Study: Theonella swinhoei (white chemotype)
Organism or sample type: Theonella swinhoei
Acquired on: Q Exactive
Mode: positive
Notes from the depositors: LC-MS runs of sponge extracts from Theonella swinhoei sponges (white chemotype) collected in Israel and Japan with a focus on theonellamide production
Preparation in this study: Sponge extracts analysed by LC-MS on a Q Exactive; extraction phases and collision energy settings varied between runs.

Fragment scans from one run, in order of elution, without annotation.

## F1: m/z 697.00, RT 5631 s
175.1328 100
447.2921 68
505.3340 65
389.2506 58
679.4589 53
233.1747 53
621.4185 51
157.1223 49
563.3761 49
331.2075 22
448.2969 20
506.3378 19
622.4199 19
680.4649 17
564.3821 16
371.2409 16
313.1978 14
149.0235 14

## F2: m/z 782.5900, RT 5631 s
447.2924 100
621.4183 89
737.5009 86
505.3342 86
679.4594 84
563.3758 80
389.2508 72
175.1328 62
393.2970 45
233.1746 32
680.4632 32
738.5060 30
622.4197 28
564.3789 26
331.2086 25
506.3362 22
313.1978 22
413.2665 21

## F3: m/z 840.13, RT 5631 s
175.1328 100
621.4186 82
447.2928 78
563.3757 76
737.5008 75
679.4609 72
795.5431 71
505.3343 66
233.1744 59
389.2498 50
796.5485 26
680.4649 23
227.2002 20
738.5055 18
331.2079 17
564.3807 16
622.4200 15
176.1362 14

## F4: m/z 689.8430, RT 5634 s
175.1329 100
233.1746 46
157.1223 37
447.2928 24
563.3767 23
621.4178 22
505.3342 22
679.4592 21
389.2502 16
291.2153 12
413.2654 12
159.1379 10
176.1363 10
149.0232 10
622.4241 9
301.1406 9
680.4610 8
564.3823 8

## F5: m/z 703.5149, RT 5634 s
175.1328 100
679.4595 99
505.3340 85
447.2921 84
563.3758 82
621.4180 82
389.2501 59
233.1745 54
701.3905 41
157.1222 37
680.4630 36
622.4212 31
467.3075 25
564.3798 23
506.3379 23
409.2662 23
438.2870 22
448.2958 21

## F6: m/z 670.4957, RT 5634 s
227.2004 100
175.1329 40
233.1745 20
157.1223 16
447.2924 14
563.3763 13
389.2503 12
505.3341 12
621.4183 11
149.0233 10
564.3808 5
506.3378 5
291.2153 5
622.4204 4
283.2623 4
448.2952 4

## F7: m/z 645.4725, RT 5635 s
175.1329 100
621.4178 47
233.1745 46
505.3343 45
563.3759 40
447.2933 38
157.1222 38
389.2502 33
622.4199 13
448.2959 13
564.3790 12
159.1381 12
291.2165 11
176.1367 11
313.1978 11
425.7342 10
331.2076 10
506.3383 10

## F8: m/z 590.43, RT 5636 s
175.1329 100
172.0943 65
413.2653 51
422.8027 47
233.1744 40
423.8038 22
247.2055 22
291.2350 20
485.8156 16
177.1124 13
321.1682 13
362.1480 12
231.1160 12
176.1365 12
414.2678 12
174.0717 12
467.8007 11
165.0913 11

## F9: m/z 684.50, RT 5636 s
175.1329 100
233.1745 50
157.1224 46
679.4598 45
563.3763 41
621.4182 41
447.2927 40
505.3333 39
389.2505 32
149.0233 30
359.0284 23
680.4598 19
564.3805 15
467.3086 14
506.3339 12
622.4182 11
409.2671 11
291.2157 11

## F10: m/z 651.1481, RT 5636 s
175.1328 100
157.1222 46
233.1745 43
149.0235 11
291.2159 11
621.4187 11
227.2003 10
176.1362 10
159.1379 10
505.3326 9
447.2910 9
563.3780 8
171.1381 7
234.1766 7
265.9610 7
389.2480 6
309.2270 6
649.4376 6

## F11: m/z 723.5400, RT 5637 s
175.1329 100
157.1223 44
233.1745 44
621.4179 40
563.3765 38
447.2931 37
679.4594 37
505.3347 35
389.2505 31
721.4724 22
495.2650 20
176.1358 12
159.1382 11
680.4648 10
331.2087 10
367.2678 9
622.4222 9
309.2268 8

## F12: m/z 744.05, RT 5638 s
233.1745 100
679.4594 56
737.5027 56
505.3346 52
413.2663 50
447.2917 50
621.4195 47
563.3766 43
389.2510 37
291.2165 25
738.5084 25
299.0614 24
680.4633 24
622.4169 17
367.2699 16
331.2083 15
313.1968 15
309.2261 15

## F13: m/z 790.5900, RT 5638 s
175.1329 100
233.1747 50
788.0418 31
788.5450 21
291.2159 13
737.5004 12
679.4600 12
621.4176 12
563.3762 11
505.3317 11
227.1998 9
447.2914 9
787.5378 9
389.2526 8
425.3106 8
176.1363 7
234.1777 7
356.2106 7

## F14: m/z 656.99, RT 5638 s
175.1329 100
157.1224 47
233.1746 42
227.2004 25
505.3353 22
621.4172 21
563.3763 20
447.2928 17
389.2502 14
176.1364 11
159.1380 8
367.2683 8
331.2080 8
291.2169 7
309.2262 7
149.0233 7
251.1846 7
173.1174 6

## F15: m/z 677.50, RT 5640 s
175.1329 100
233.1745 44
157.1225 38
505.3338 28
563.3777 27
447.2902 26
621.4202 23
389.2531 18
247.2055 16
176.1360 11
291.2289 11
564.3784 9
622.4203 6
159.1384 6
675.5037 5
234.1765 5
506.3421 5
149.0234 5

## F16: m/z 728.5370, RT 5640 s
175.1329 100
447.2929 82
505.3343 81
621.4177 78
563.3775 71
389.2505 68
679.4600 60
233.1745 54
622.4216 43
506.3368 42
680.4633 40
157.1224 38
726.5018 37
726.1643 37
564.3794 34
448.2955 31
390.2548 23
331.2088 22

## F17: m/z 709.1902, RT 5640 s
175.1329 100
233.1744 46
157.1224 42
227.2004 33
707.4880 22
679.4592 13
176.1363 11
505.3334 10
447.2914 10
291.2164 10
159.1381 10
621.4161 9
149.0233 8
563.3755 7
309.2276 7
389.2519 7
234.1773 6
362.1505 6

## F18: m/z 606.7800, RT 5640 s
175.1329 100
133.0860 59
157.1224 48
233.1746 40
447.2923 26
563.3752 23
505.3347 23
389.2505 19
265.9622 14
177.1121 12
159.1380 10
176.1361 10
291.2159 10
367.2686 9
309.2266 8
604.4122 8
506.3388 8
448.2958 8

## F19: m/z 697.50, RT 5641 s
447.2923 100
505.3346 93
175.1329 86
389.2505 81
621.4179 80
563.3762 80
679.4603 61
233.1746 54
157.1223 37
331.2086 29
622.4222 25
506.3377 25
680.4637 24
564.3811 24
448.2957 23
313.1989 22
227.2007 17
390.2540 17

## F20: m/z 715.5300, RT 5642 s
227.2004 100
175.1329 89
233.1747 40
157.1223 39
505.3347 25
679.4594 23
447.2932 22
563.3773 22
621.4178 20
389.2505 18
228.2037 12
291.2164 11
176.1365 9
149.0233 9
159.1380 9
680.4655 8
234.1774 7
309.2254 6

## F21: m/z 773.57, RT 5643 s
175.1329 100
233.1748 53
679.4597 28
771.4852 27
621.4144 27
505.3336 26
737.5007 26
383.2043 23
413.2662 22
447.2928 21
389.2498 19
563.3776 19
414.2691 10
176.1360 9
184.0733 9
367.2688 8
291.2163 8
738.5069 7

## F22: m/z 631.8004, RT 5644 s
422.8033 100
175.1328 77
227.2002 47
228.2039 38
157.1222 31
423.8044 30
413.2661 30
233.1743 29
485.8113 29
447.2928 23
377.8053 22
563.3788 20
505.3336 20
389.2497 19
621.4161 18
467.8011 16
149.0233 14
395.8154 13

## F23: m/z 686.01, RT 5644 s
233.1747 100
679.4592 57
563.3751 56
505.3326 56
621.4162 47
447.2924 47
389.2512 33
359.0295 31
291.2155 27
683.4355 23
684.4511 23
367.2675 19
680.4603 19
622.4180 17
331.2088 16
438.2865 16
506.3376 15
448.2961 15

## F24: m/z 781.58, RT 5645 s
175.1329 100
679.4596 48
233.1746 44
737.5009 44
505.3343 36
621.4179 35
447.2929 35
563.3758 32
393.2973 27
389.2507 26
738.5065 16
413.2654 16
467.3088 13
525.3480 11
291.2163 11
680.4633 11
622.4180 10
176.1363 9

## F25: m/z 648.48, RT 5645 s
233.1745 100
621.4175 36
563.3771 35
505.3336 33
447.2922 33
438.2866 25
389.2487 22
441.2921 20
265.9613 20
291.2159 19
496.3273 18
467.3076 16
646.4934 16
409.2662 16
362.1479 16
203.0927 16
227.2003 15
367.2686 15

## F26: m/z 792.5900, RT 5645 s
175.1328 100
233.1743 51
737.5018 34
679.4586 33
563.3749 32
505.3340 31
621.4188 28
447.2921 21
389.2507 15
291.2166 13
680.4626 11
738.5099 10
176.1363 10
506.3378 7
622.4191 7
448.2956 7
173.1170 7
234.1780 6

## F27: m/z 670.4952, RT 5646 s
227.2004 100
175.1329 40
233.1744 20
447.2924 20
505.3344 19
389.2500 18
157.1222 16
563.3761 15
621.4159 13
149.0232 10
448.2958 7
331.2094 7
622.4197 7
564.3798 6
668.1186 6
506.3372 5
283.2628 5
390.2525 5

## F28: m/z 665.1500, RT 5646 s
495.2654 100
175.1329 88
157.1223 45
496.2685 45
233.1743 42
439.2028 40
663.4543 27
447.2924 24
621.4196 24
505.3339 20
563.3768 19
389.2487 16
227.2005 16
551.3279 15
440.2063 14
359.0284 10
497.2709 10
383.1387 10

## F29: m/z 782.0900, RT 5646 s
175.1328 100
679.4603 50
563.3762 48
621.4175 48
737.5040 46
447.2922 44
233.1745 43
505.3334 42
393.2971 38
389.2506 31
413.2664 19
738.5023 17
680.4604 13
622.4199 12
506.3390 10
331.2086 10
487.3227 10
564.3795 9

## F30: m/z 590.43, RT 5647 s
175.1329 100
422.8033 54
413.2659 51
172.0943 43
233.1745 39
423.8033 26
485.8139 25
291.2348 21
247.2056 18
362.1508 16
414.2675 16
486.8121 14
231.1167 13
203.0926 13
467.7998 13
505.3351 12
447.2940 12
202.0948 12
